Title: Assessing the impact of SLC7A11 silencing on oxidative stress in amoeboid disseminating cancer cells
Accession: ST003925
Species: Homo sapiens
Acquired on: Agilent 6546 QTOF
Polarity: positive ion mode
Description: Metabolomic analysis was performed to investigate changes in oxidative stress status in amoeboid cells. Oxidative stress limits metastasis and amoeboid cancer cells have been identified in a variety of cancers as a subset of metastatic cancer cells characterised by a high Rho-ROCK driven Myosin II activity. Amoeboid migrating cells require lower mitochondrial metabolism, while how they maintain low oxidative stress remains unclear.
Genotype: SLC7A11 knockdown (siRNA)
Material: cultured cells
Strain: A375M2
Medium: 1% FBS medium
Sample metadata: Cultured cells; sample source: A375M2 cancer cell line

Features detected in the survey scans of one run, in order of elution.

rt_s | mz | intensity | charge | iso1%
434 | 487.017 | 2.0e4 | - | -
434 | 142.086 | 1.6e4 | 1 | 14
434 | 662.978 | 9.5e3 | - | -
434 | 493.033 | 5.3e3 | - | -
434 | 125.070 | 4.9e3 | - | -
434 | 630.991 | 4.6e3 | - | -
435 | 285.081 | 2.2e4 | 1 | 15
435 | 213.122 | 2.1e4 | 1 | 13
435 | 279.071 | 1.4e4 | - | -
435 | 455.027 | 1.1e4 | 1 | 24
435 | 311.054 | 1.0e4 | - | -
435 | 153.101 | 9.8e3 | - | -
435 | 160.022 | 8.7e3 | - | -
436 | 295.126 | 1.4e4 | 1 | 21
436 | 317.071 | 1.1e4 | 1 | 18
436 | 122.059 | 5.2e3 | - | -
436 | 401.212 | 4.6e3 | - | -
436 | 652.971 | 4.5e3 | - | -
437 | 249.134 | 9.1e3 | - | -
437 | 262.164 | 8.3e3 | - | -
437 | 186.075 | 7.5e3 | - | -
437 | 168.063 | 4.7e3 | - | -
438 | 318.964 | 7.9e3 | - | -
440 | 454.180 | 7.1e3 | - | -
441 | 220.043 | 7.4e3 | - | -
441 | 206.047 | 5.4e3 | - | -
442 | 159.064 | 5.9e3 | - | -
444 | 291.037 | 1.5e4 | 1 | 12
444 | 482.964 | 1.1e4 | - | -
444 | 197.989 | 1.0e4 | - | -
444 | 122.026 | 8.2e3 | - | -
444 | 636.946 | 8.0e3 | - | -
444 | 160.042 | 7.5e3 | - | -
444 | 445.006 | 5.1e3 | - | -
444 | 498.930 | 4.9e3 | - | -
445 | 285.021 | 1.5e4 | 1 | 15
445 | 186.057 | 9.4e3 | - | -
445 | 242.131 | 9.0e3 | - | -
445 | 684.957 | 5.2e3 | - | -
445 | 658.927 | 5.0e3 | - | -
445 | 296.121 | 4.9e3 | - | -
445 | 376.146 | 4.8e3 | - | -
445 | 108.043 | 4.6e3 | - | -
445 | 557.121 | 4.5e3 | - | -
446 | 110.059 | 1.6e4 | - | -
446 | 311.054 | 1.3e4 | 1 | 17
446 | 317.070 | 1.2e4 | 1 | 21
446 | 143.081 | 1.2e4 | - | -
446 | 662.979 | 1.1e4 | - | -
446 | 374.915 | 1.1e4 | - | -
446 | 508.997 | 9.9e3 | - | -
446 | 524.964 | 7.1e3 | - | -
446 | 471.040 | 6.7e3 | - | -
446 | 493.033 | 5.7e3 | - | -
446 | 700.926 | 4.8e3 | - | -
447 | 330.128 | 7.4e3 | - | -
447 | 322.136 | 5.3e3 | - | -
447 | 194.102 | 4.9e3 | - | -
448 | 624.946 | 5.5e3 | - | -
448 | 122.081 | 5.5e3 | - | -
449 | 190.026 | 7.4e3 | - | -
450 | 278.905 | 6.1e3 | - | -
451 | 253.114 | 2.2e4 | 1 | 17
451 | 448.983 | 1.2e4 | - | -
451 | 319.026 | 5.9e3 | - | -
451 | 236.087 | 4.9e3 | - | -
452 | 214.927 | 1.7e4 | - | -
452 | 160.075 | 1.3e4 | - | -
452 | 239.966 | 1.1e4 | 1 | 19
452 | 153.995 | 6.7e3 | - | -
453 | 122.096 | 1.9e4 | 1 | 10
453 | 254.184 | 6.7e3 | - | -
453 | 469.140 | 5.5e3 | - | -
454 | 200.138 | 8.5e3 | - | -
454 | 307.098 | 7.7e3 | - | -
454 | 155.117 | 5.0e3 | - | -
454 | 124.075 | 4.5e3 | - | -
455 | 243.133 | 7.8e3 | - | -
455 | 127.072 | 6.7e3 | - | -
456 | 200.091 | 2.0e4 | - | -
456 | 273.143 | 1.8e4 | - | -
456 | 227.137 | 1.0e4 | - | -
456 | 295.138 | 6.2e3 | - | -
456 | 236.909 | 5.3e3 | - | -
456 | 174.877 | 5.0e3 | - | -
457 | 744.211 | 8.1e3 | - | -
457 | 169.096 | 7.6e3 | - | -
457 | 304.886 | 5.8e3 | - | -
458 | 302.891 | 8.2e3 | - | -
458 | 104.950 | 5.1e3 | - | -
458 | 182.927 | 4.8e3 | - | -
458 | 200.900 | 4.6e3 | - | -
459 | 146.972 | 6.7e3 | - | -
459 | 321.872 | 5.5e3 | - | -
460 | 258.881 | 9.1e3 | - | -
460 | 224.886 | 5.4e3 | - | -
460 | 648.751 | 5.2e3 | - | -
460 | 100.963 | 5.1e3 | - | -
460 | 255.943 | 4.6e3 | - | -
461 | 117.930 | 1.3e4 | - | -
